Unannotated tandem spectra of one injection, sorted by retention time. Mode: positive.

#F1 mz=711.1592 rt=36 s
287.0739[11]
329.0846[4]
419.1163[3]
461.1268[100]
462.1302[10]
479.1376[9]
493.1167[2]
505.1168[74]
506.1198[10]
523.1273[10]
625.1595[8]
667.1697[16]
668.1740[2]
711.1596[56]

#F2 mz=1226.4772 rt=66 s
109.0285[3]
127.0391[37]
145.0497[100]
163.0602[47]
271.0817[5]
289.0922[8]
313.7015[2]
325.1132[56]

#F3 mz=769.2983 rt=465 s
100.0758[2]
145.0972[3]
171.0766[4]
325.2490[6]
399.0518[47]
400.0546[4]
401.0677[4]
427.0466[11]
445.0574[100]
446.0602[11]
769.2992[10]

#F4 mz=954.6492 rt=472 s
169.0972[5]
183.1494[93]
189.1233[6]
211.1443[60]
229.1550[21]
282.1814[67]
283.1855[7]
300.1922[18]
353.2199[8]
353.2550[6]
366.3009[15]
371.2295[5]
381.2502[11]
383.2290[10]
384.3109[11]
401.2398[100]
402.2439[9]
452.2872[5]
465.3694[48]
466.3734[7]
483.3796[5]
554.4175[12]

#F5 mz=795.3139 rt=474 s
171.0766[10]
399.0517[33]
400.0541[4]
401.0674[4]
427.0467[6]
445.0573[100]
446.0601[12]

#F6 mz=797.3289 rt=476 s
145.0974[3]
171.0766[4]
353.2801[6]
399.0517[49]
400.0544[8]
401.0681[5]
427.0467[11]
428.0501[2]
445.0572[100]
446.0603[22]
447.0617[4]
537.4882[4]
797.3293[8]

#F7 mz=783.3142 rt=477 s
145.0972[3]
171.0766[3]
339.2645[6]
399.0517[47]
400.0546[5]
401.0673[5]
427.0465[11]
445.0572[100]
446.0599[11]
783.3143[12]

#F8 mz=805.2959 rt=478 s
123.0417[1]
123.0806[1]
220.1184[1]
312.9887[1]
343.2361[2]
345.2519[3]
350.0331[1]
361.2467[9]
362.2505[1]
363.2629[1]
366.9993[1]
378.0284[3]
405.0390[3]
406.0458[1]
421.0337[1]
422.0414[1]
423.0492[3]
439.0446[2]
450.0367[1]
467.0392[20]
468.0420[2]
805.2966[100]

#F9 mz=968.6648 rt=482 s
123.0418[7]
183.1493[100]
187.1078[19]
189.1236[10]
205.1187[10]
211.1442[62]
229.1549[29]
282.1815[61]
300.1919[22]
353.2189[11]
353.2547[8]
366.3011[15]
381.2495[9]
384.3107[11]
397.2451[19]
401.2404[17]
415.2554[57]
465.3690[63]
466.3725[8]
479.3847[8]
536.4050[7]
554.4167[8]

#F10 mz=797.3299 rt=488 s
145.0973[3]
171.0766[3]
353.2803[6]
399.0518[48]
400.0547[5]
401.0675[4]
427.0467[12]
445.0573[100]
446.0601[12]
797.3303[11]

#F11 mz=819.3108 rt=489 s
312.9887[1]
329.9919[1]
350.0326[1]
352.9829[1]
357.2515[2]
359.2671[3]
375.2622[8]
376.2653[1]
377.2779[1]
378.0280[3]
381.0150[1]
393.2717[1]
405.0386[2]
406.0461[1]
422.0408[2]
423.0492[2]
439.0439[2]
450.0369[1]
467.0392[21]
468.0418[2]
773.3077[1]
819.3123[100]

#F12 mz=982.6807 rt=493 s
169.0973[5]
183.1494[90]
189.1234[7]
211.1443[66]
229.1549[26]
282.1814[64]
300.1920[18]
325.2238[6]
353.2188[13]
353.2542[7]
381.2501[11]
383.2292[10]
394.3318[17]
401.2398[100]
402.2431[10]
412.3423[12]
452.2872[7]
493.4005[51]
494.4037[8]
511.4107[5]
564.4374[6]
582.4484[9]

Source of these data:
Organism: Streptomyces sp.
Instrument: Q Exactive
Preparation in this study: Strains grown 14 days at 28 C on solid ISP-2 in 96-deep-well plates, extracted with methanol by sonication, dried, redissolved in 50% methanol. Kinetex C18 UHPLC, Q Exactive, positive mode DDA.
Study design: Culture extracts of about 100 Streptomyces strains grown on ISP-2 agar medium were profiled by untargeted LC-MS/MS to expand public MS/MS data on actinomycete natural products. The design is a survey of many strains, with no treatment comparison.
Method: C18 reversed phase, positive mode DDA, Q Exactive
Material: culture extract
Medium: ISP-2 agar
Time: 14 days
Extract: methanol
Data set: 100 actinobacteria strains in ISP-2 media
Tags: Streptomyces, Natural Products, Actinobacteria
